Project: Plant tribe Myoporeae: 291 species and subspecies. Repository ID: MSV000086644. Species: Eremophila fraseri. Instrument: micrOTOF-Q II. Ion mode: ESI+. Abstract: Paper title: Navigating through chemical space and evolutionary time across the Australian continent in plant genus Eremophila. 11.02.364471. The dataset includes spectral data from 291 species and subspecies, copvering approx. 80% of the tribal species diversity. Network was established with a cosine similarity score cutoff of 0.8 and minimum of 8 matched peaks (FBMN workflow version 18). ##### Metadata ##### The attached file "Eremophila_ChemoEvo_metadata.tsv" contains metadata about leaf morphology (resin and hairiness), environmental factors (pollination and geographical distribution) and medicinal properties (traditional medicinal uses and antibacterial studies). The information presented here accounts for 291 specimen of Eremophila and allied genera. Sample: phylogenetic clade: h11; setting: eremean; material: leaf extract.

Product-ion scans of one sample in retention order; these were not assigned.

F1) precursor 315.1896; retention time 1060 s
weak [0-15%]	69.033; 95.085; 107.086; 108.093; 171.078; 241.128; 297.186
strong [15-100%]	109.101; 143.083; 161.095; 174.068; 189.091; 190.092; 191.102

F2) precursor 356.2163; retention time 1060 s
weak [0-15%]	60.042; 143.087; 166.120; 192.108; 279.177
strong [15-100%]	107.084; 109.100; 161.094; 189.090; 190.090; 191.105; 241.115; 297.184; 298.195

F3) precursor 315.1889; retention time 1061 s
weak [0-15%]	69.032; 108.093; 133.101; 145.100; 171.078; 190.096; 297.180
strong [15-100%]	107.084; 109.100; 143.085; 161.095; 174.067; 189.090; 191.105

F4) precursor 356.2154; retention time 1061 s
weak [0-15%]	108.090; 145.104; 192.104; 279.177
strong [15-100%]	107.087; 109.100; 161.099; 189.090; 191.105; 199.113; 241.123; 297.185; 298.187; 356.215

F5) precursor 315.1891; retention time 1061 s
weak [0-15%]	67.052; 69.034; 95.085; 107.085; 108.093; 171.078; 297.186
strong [15-100%]	109.100; 143.085; 161.096; 174.068; 189.089; 190.096; 191.105

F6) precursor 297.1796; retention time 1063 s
weak [0-15%]	105.068; 133.104; 162.099; 171.081
strong [15-100%]	69.034; 93.069; 107.086; 108.093; 109.100; 143.086; 161.095; 174.067; 189.091; 191.104

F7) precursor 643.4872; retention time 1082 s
weak [0-15%]	109.099; 123.118; 149.131; 201.157; 221.154; 247.163; 287.235; 305.243; 643.488
strong [15-100%]	135.115; 163.148; 285.217; 303.228; 304.235

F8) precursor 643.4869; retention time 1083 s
weak [0-15%]	81.070; 95.086; 123.116; 147.118; 149.132; 233.153; 247.170; 285.222; 287.234; 305.247; 321.235
strong [15-100%]	109.100; 303.232; 304.237

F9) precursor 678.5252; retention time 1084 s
weak [0-15%]	149.130; 287.236; 305.252; 609.482; 626.493; 644.491; 645.506
strong [15-100%]	303.231; 304.233; 321.244; 607.471; 608.466; 625.480; 643.485

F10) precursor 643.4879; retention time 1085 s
weak [0-15%]	81.071; 95.085; 123.116; 135.118; 149.132; 163.148; 193.125; 285.227; 305.245; 321.246; 643.493
strong [15-100%]	109.104; 303.231; 304.235

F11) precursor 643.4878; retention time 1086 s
weak [0-15%]	95.083; 109.102; 121.101; 123.118; 135.117; 149.134; 163.148; 247.164; 285.219; 287.233; 321.236
strong [15-100%]	303.230; 304.233; 305.248

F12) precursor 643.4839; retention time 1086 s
weak [0-15%]	95.085; 121.100; 123.116; 135.115; 149.132; 247.169; 269.228; 285.226; 305.241; 321.250; 643.488
strong [15-100%]	109.100; 303.230; 304.232

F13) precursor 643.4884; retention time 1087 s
weak [0-15%]	81.069; 95.084; 123.117; 149.134; 163.147; 247.167; 257.226; 285.220; 321.245; 643.494
strong [15-100%]	109.100; 303.232; 304.232; 305.247

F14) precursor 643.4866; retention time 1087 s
weak [0-15%]	95.084; 109.101; 121.102; 135.117; 149.131; 247.168; 261.186; 285.220; 287.230; 305.245; 321.242; 643.490
strong [15-100%]	303.231; 304.235

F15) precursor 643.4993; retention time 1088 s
weak [0-15%]	93.070; 123.114; 135.119; 149.133; 163.152; 207.138; 285.221; 287.237; 306.255; 321.243
strong [15-100%]	109.103; 303.231; 304.235; 305.242

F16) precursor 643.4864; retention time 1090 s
weak [0-15%]	81.068; 95.084; 123.119; 163.148; 193.119; 257.230; 269.220; 321.234; 643.486
strong [15-100%]	109.101; 149.131; 303.232; 304.236; 305.248

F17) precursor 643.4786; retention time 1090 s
weak [0-15%]	93.071; 95.084; 109.100; 135.116; 149.133; 163.150; 221.152; 247.170; 285.218; 305.244; 321.245
strong [15-100%]	123.118; 303.230; 304.234

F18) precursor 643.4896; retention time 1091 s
weak [0-15%]	95.087; 123.116; 149.130; 161.133; 163.149; 207.132; 221.153; 285.219; 321.243; 643.491
strong [15-100%]	109.101; 303.232; 304.236; 305.244

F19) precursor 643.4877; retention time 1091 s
weak [0-15%]	95.084; 109.102; 123.116; 135.117; 161.131; 163.146; 247.170; 321.235; 643.491
strong [15-100%]	149.132; 285.219; 303.231; 304.235; 305.248

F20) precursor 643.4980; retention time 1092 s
weak [0-15%]	107.085; 109.102; 123.115; 135.118; 163.147; 247.167; 257.229; 285.226; 321.244; 643.493
strong [15-100%]	149.133; 303.232; 304.233; 305.247

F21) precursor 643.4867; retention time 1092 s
weak [0-15%]	81.069; 95.085; 123.118; 135.116; 137.140; 163.150; 285.221; 321.239; 643.489
strong [15-100%]	109.101; 149.131; 303.231; 304.236; 305.249

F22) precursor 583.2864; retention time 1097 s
weak [0-15%]	137.131; 205.196; 234.148; 301.241; 362.103; 565.274; 565.358; 566.293; 567.263
strong [15-100%]	361.090

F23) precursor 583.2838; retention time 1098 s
weak [0-15%]	206.192; 362.093; 364.116; 471.724; 566.253; 566.370; 583.282
strong [15-100%]	361.089; 565.272

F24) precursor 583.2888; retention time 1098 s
weak [0-15%]	155.144; 206.185; 233.168; 361.231; 363.086; 368.222; 548.356; 564.359; 566.278
strong [15-100%]	361.092; 362.090; 565.281

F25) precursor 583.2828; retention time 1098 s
weak [0-15%]	199.163; 205.200; 259.149; 332.747; 363.091; 546.346; 566.282
strong [15-100%]	361.091; 362.089; 565.266

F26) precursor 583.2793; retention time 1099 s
weak [0-15%]	109.100; 149.121; 155.009; 205.233; 206.196; 362.288; 423.186; 445.217; 566.284; 566.368; 567.461
strong [15-100%]	361.089; 362.093; 565.275

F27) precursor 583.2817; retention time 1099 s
weak [0-15%]	150.129; 205.195; 269.229; 273.218; 346.088; 361.226; 566.281; 576.045
strong [15-100%]	361.095; 362.093; 565.288

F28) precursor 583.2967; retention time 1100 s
weak [0-15%]	135.118; 278.210; 311.050; 363.090; 566.279; 566.349
strong [15-100%]	361.092; 362.090; 565.269

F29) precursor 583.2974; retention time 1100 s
weak [0-15%]	360.697; 361.229; 363.109
strong [15-100%]	361.092; 362.093; 565.285; 566.284

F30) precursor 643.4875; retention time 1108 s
weak [0-15%]	95.082; 121.099; 123.116; 149.130; 150.115; 163.149; 193.128; 207.136; 247.167; 285.219; 304.239; 305.250
strong [15-100%]	303.230; 321.243

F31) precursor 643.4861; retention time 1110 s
weak [0-15%]	107.084; 149.132; 207.135; 221.150; 247.168; 257.229; 269.218; 285.222; 305.246; 607.486
strong [15-100%]	109.102; 303.230; 304.235; 321.246

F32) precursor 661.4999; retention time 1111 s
weak [0-15%]	95.085; 109.106; 257.235; 287.247; 305.242; 322.241; 608.476; 643.519
strong [15-100%]	303.230; 304.238; 321.241; 607.473; 625.474; 626.485

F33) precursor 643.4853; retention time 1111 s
weak [0-15%]	95.084; 109.100; 135.114; 149.130; 163.149; 245.190; 247.166; 285.216; 305.243; 607.489
strong [15-100%]	303.229; 304.236; 321.243; 643.484

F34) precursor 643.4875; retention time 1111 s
weak [0-15%]	95.085; 109.101; 149.133; 163.145; 187.148; 247.165; 287.237; 305.241; 607.481
strong [15-100%]	285.223; 303.230; 304.239; 321.238; 643.488

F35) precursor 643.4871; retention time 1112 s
weak [0-15%]	109.104; 149.130; 163.147; 257.227; 286.228; 287.232; 321.249; 607.466
strong [15-100%]	95.085; 285.216; 303.233; 304.234; 305.252; 643.484

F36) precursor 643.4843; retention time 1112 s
weak [0-15%]	93.070; 109.103; 149.132; 163.145; 247.163; 257.227; 267.208; 285.220; 321.240; 321.273
strong [15-100%]	135.116; 303.230; 304.233; 643.491

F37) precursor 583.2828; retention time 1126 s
weak [0-15%]	361.205; 363.107
strong [15-100%]	361.091; 362.096

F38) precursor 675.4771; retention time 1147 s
weak [0-15%]	255.207; 259.191; 302.216; 304.240; 320.221; 338.246; 603.443; 621.449; 622.451
strong [15-100%]	283.201; 301.214; 303.240; 319.225; 639.462

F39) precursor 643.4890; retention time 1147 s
weak [0-15%]	81.080; 111.115; 207.140; 269.225; 287.239; 304.290; 307.244; 321.240; 607.465
strong [15-100%]	149.132; 303.227; 304.233; 305.244; 643.487

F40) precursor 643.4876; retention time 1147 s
weak [0-15%]	95.086; 121.099; 149.131; 163.146; 193.122; 247.176; 285.219; 287.234; 321.243
strong [15-100%]	109.103; 303.230; 304.236; 305.242; 643.489

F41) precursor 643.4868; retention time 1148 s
weak [0-15%]	95.085; 109.100; 135.115; 163.147; 175.148; 247.172; 257.221; 285.218; 305.242; 321.239
strong [15-100%]	149.130; 303.231; 304.234; 643.496

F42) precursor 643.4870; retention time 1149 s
weak [0-15%]	95.083; 109.101; 121.099; 123.118; 149.133; 175.145; 247.170; 285.222; 287.233
strong [15-100%]	303.230; 304.231; 305.247; 321.239; 643.495

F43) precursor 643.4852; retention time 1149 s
weak [0-15%]	81.069; 95.086; 149.131; 163.145; 177.160; 179.111; 257.222; 285.217; 321.236
strong [15-100%]	109.099; 303.232; 304.237; 305.244; 643.487

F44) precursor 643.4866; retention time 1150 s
weak [0-15%]	95.084; 109.100; 123.115; 135.118; 137.129; 149.135; 193.121; 247.166; 285.220; 305.246
strong [15-100%]	303.230; 304.235; 321.245; 643.487

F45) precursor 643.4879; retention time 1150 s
weak [0-15%]	95.085; 123.115; 135.116; 149.131; 163.146; 233.152; 257.222; 285.221; 287.232; 305.248; 321.245
strong [15-100%]	109.100; 303.231; 304.238

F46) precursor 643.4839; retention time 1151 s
weak [0-15%]	95.084; 121.101; 135.119; 149.129; 163.146; 247.168; 285.226; 287.228; 321.238
strong [15-100%]	109.102; 303.229; 304.234; 305.245; 643.490

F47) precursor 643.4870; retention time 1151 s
weak [0-15%]	81.068; 95.084; 109.101; 123.115; 137.133; 149.131; 247.167; 257.228; 285.219; 305.241; 321.242
strong [15-100%]	303.230; 304.233; 643.494

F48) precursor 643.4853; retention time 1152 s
weak [0-15%]	95.086; 109.101; 123.115; 135.114; 149.130; 193.119; 207.136; 247.168; 305.242; 321.245
strong [15-100%]	285.221; 303.232; 304.233; 643.486

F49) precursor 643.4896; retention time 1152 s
weak [0-15%]	95.085; 109.101; 123.114; 135.115; 149.132; 163.146; 193.121; 247.166; 269.221; 285.219; 305.245
strong [15-100%]	303.231; 304.237; 643.489

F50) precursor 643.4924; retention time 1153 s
weak [0-15%]	81.070; 95.088; 109.102; 121.100; 123.116; 135.115; 149.131; 247.168; 285.221; 305.245
strong [15-100%]	303.230; 304.235; 321.242; 643.487

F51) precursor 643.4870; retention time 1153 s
weak [0-15%]	95.087; 107.085; 109.100; 121.099; 123.116; 135.117; 247.167; 285.219; 287.242; 305.244; 321.241
strong [15-100%]	149.130; 303.231; 304.237

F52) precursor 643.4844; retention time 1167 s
weak [0-15%]	97.100; 109.104; 149.132; 229.201; 247.171; 257.214; 305.242; 321.236; 607.456
strong [15-100%]	285.220; 287.234; 303.231; 304.237; 643.490

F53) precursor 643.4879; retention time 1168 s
weak [0-15%]	95.087; 109.104; 123.121; 135.115; 149.130; 161.129; 304.279; 305.239
strong [15-100%]	285.223; 303.230; 304.231; 321.246; 607.475; 643.490

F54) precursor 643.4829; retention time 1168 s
weak [0-15%]	95.086; 109.102; 135.115; 149.131; 161.131; 163.146; 285.222; 287.228; 305.236; 607.476
strong [15-100%]	303.228; 304.232; 321.242; 643.481

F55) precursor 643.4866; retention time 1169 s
weak [0-15%]	95.081; 109.097; 121.101; 149.133; 247.168; 257.220; 287.237; 305.298
strong [15-100%]	285.216; 303.231; 304.235; 305.246; 607.475; 643.496

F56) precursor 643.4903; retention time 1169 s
weak [0-15%]	109.101; 123.117; 135.115; 137.137; 149.130; 163.147; 267.219; 305.249
strong [15-100%]	257.219; 285.215; 303.233; 304.233; 321.241; 643.484

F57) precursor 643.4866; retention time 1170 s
weak [0-15%]	95.084; 121.106; 135.115; 149.132; 161.133; 247.167; 257.219; 285.220; 305.236; 607.460
strong [15-100%]	109.098; 303.231; 304.235; 643.485

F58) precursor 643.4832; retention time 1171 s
weak [0-15%]	95.088; 107.084; 109.099; 123.114; 135.116; 149.127; 247.171; 287.232; 305.246; 321.244
strong [15-100%]	285.221; 303.234; 304.233; 643.480

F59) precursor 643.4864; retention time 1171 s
weak [0-15%]	81.068; 95.085; 123.116; 149.133; 175.150; 321.242; 607.486
strong [15-100%]	109.102; 121.099; 163.145; 303.232; 304.230; 305.247; 643.484

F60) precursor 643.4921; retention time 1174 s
weak [0-15%]	95.085; 109.103; 121.101; 123.114; 135.117; 149.132; 163.149; 287.230
strong [15-100%]	285.220; 303.231; 304.244; 305.242; 321.240; 643.487

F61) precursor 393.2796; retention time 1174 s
weak [0-15%]	125.001; 302.181
strong [15-100%]	376.260; 376.335; 377.269

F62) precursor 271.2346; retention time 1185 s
strong [15-100%]	81.069; 93.069; 95.085; 105.070; 107.084; 109.100; 119.083; 121.100; 133.101; 147.118; 149.134; 161.134; 163.149; 215.178

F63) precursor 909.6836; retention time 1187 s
weak [0-15%]	135.116; 189.162; 203.180; 207.174; 215.177; 249.185; 261.181; 409.334; 425.349; 439.366; 455.344; 456.363
strong [15-100%]	437.340; 438.342

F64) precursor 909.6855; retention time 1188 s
weak [0-15%]	135.114; 177.166; 189.166; 201.173; 207.173; 235.164; 249.180; 391.322; 409.341; 410.343; 439.361
strong [15-100%]	437.339; 438.341; 455.351

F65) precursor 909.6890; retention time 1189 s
weak [0-15%]	135.126; 188.149; 189.163; 203.179; 221.196; 235.167; 249.181; 409.352; 410.353; 425.385; 455.350; 456.356
strong [15-100%]	437.341; 438.341

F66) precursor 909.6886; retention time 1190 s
weak [0-15%]	107.072; 111.129; 207.178; 221.199; 303.237; 409.343; 435.325; 439.352; 456.351; 462.425
strong [15-100%]	189.161; 437.332; 438.344; 455.346

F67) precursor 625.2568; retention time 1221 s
weak [0-15%]	147.078; 252.229; 256.182; 257.202; 285.246; 287.145; 289.219; 319.206; 538.250; 565.241; 581.296; 607.246; 607.376
strong [15-100%]	625.265

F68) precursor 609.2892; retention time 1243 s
weak [0-15%]	233.135; 247.157; 262.252; 267.218; 549.228; 550.208; 559.286; 560.249; 590.327; 593.353
strong [15-100%]	531.234; 559.226; 591.255; 592.266

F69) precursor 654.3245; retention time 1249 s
weak [0-15%]	149.118; 177.154; 265.167; 301.226; 303.233; 581.335; 582.246; 637.633; 638.482; 639.317; 652.316
strong [15-100%]	581.236; 637.303; 638.311

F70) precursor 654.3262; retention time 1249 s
weak [0-15%]	147.118; 237.149; 303.227; 317.238; 319.227; 335.132; 479.129; 581.339; 582.240; 637.505; 639.305
strong [15-100%]	581.253; 637.306; 638.299

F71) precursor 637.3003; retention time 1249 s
weak [0-15%]	267.212; 285.220; 297.198; 301.210; 319.229; 337.045; 393.079; 525.183; 525.247; 526.210; 583.236
strong [15-100%]	581.238; 582.253; 637.302

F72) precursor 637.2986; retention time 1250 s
weak [0-15%]	159.123; 267.218; 285.246; 289.210; 393.089; 393.146; 525.171; 526.173; 583.272; 621.363
strong [15-100%]	581.241; 582.243; 637.302

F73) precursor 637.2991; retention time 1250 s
weak [0-15%]	147.131; 161.128; 267.206; 331.071; 337.021; 393.080; 525.181; 526.169; 583.252; 583.329; 583.534
strong [15-100%]	581.239; 582.249; 637.301

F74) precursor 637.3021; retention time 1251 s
weak [0-15%]	107.098; 159.123; 217.117; 297.192; 301.209; 303.222; 337.013; 393.088; 525.176; 526.168; 583.250
strong [15-100%]	581.242; 582.243; 637.301

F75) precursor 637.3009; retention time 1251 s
weak [0-15%]	147.121; 211.149; 235.211; 297.240; 298.191; 393.101; 525.176; 526.180; 583.229; 583.315; 621.297
strong [15-100%]	581.242; 582.243; 637.302

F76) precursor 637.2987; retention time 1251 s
weak [0-15%]	179.813; 299.192; 393.090; 394.097; 402.265; 449.096; 525.173; 526.180; 564.434; 582.432; 583.259
strong [15-100%]	581.238; 582.243; 637.302

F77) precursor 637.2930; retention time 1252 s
weak [0-15%]	203.175; 229.158; 285.211; 301.220; 319.231; 337.041; 393.081; 525.174; 526.191; 581.414; 582.433; 583.250
strong [15-100%]	581.241; 582.242

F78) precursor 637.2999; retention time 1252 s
weak [0-15%]	109.105; 171.114; 285.211; 319.221; 337.017; 393.079; 393.110; 525.182; 526.182; 582.324; 583.239
strong [15-100%]	581.236; 582.242; 637.308

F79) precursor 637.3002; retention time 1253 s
weak [0-15%]	203.174; 285.214; 301.213; 302.205; 337.022; 393.082; 509.280; 525.172; 526.178; 569.415; 635.274
strong [15-100%]	581.235; 582.242; 637.304

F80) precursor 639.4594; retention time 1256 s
weak [0-15%]	161.102; 161.132; 163.143; 175.125; 256.213; 273.216; 320.287; 581.237; 582.241; 637.298
strong [15-100%]	285.223; 286.226; 301.215; 319.227

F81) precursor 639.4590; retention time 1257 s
weak [0-15%]	109.103; 161.097; 191.105; 201.165; 255.209; 273.218; 283.203; 302.234; 303.245
strong [15-100%]	175.110; 285.218; 286.222; 301.219; 319.227

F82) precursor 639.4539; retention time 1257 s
weak [0-15%]	161.094; 175.111; 175.138; 229.158; 255.208; 273.220; 283.201; 302.215; 303.226; 320.230
strong [15-100%]	285.222; 286.221; 301.213; 319.224

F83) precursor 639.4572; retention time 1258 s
weak [0-15%]	161.095; 175.139; 213.163; 255.209; 273.216; 283.203; 286.226; 302.221; 303.230
strong [15-100%]	175.108; 285.221; 301.216; 319.223; 320.224

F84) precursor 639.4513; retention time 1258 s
weak [0-15%]	95.083; 149.131; 255.215; 273.227; 275.208; 283.202; 302.223; 320.237
strong [15-100%]	175.112; 285.220; 286.220; 301.212; 303.230; 319.225

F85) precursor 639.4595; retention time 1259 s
weak [0-15%]	161.101; 221.145; 255.212; 273.221; 283.209; 302.220; 321.236
strong [15-100%]	135.116; 175.110; 285.221; 286.224; 301.214; 303.231; 319.225

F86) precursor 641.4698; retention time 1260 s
weak [0-15%]	81.068; 121.103; 135.118; 175.151; 267.207; 286.231; 301.219; 319.226
strong [15-100%]	285.218; 303.232; 304.237; 321.239; 623.455; 624.455

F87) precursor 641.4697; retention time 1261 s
weak [0-15%]	109.100; 121.100; 149.132; 179.142; 201.164; 257.226; 267.208; 286.226; 624.465
strong [15-100%]	285.221; 303.231; 304.231; 321.241; 623.469

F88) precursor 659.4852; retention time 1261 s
weak [0-15%]	133.101; 179.143; 201.160; 267.205; 305.231; 319.218; 322.244; 400.229
strong [15-100%]	285.218; 303.235; 304.237; 321.240; 623.470; 624.466

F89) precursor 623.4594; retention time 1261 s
weak [0-15%]	107.083; 109.103; 135.118; 137.131; 149.127; 286.221
strong [15-100%]	81.070; 161.134; 201.162; 267.209; 285.220; 303.229; 304.231; 623.463

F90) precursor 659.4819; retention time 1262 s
weak [0-15%]	95.090; 109.098; 286.230; 305.231; 322.248; 625.456; 641.465
strong [15-100%]	201.161; 285.222; 303.229; 304.232; 321.239; 623.464; 624.474

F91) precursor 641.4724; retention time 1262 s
weak [0-15%]	109.101; 135.116; 149.133; 161.129; 201.162; 267.207; 286.223; 623.462; 624.462; 641.468
strong [15-100%]	285.221; 303.230; 304.234; 321.245
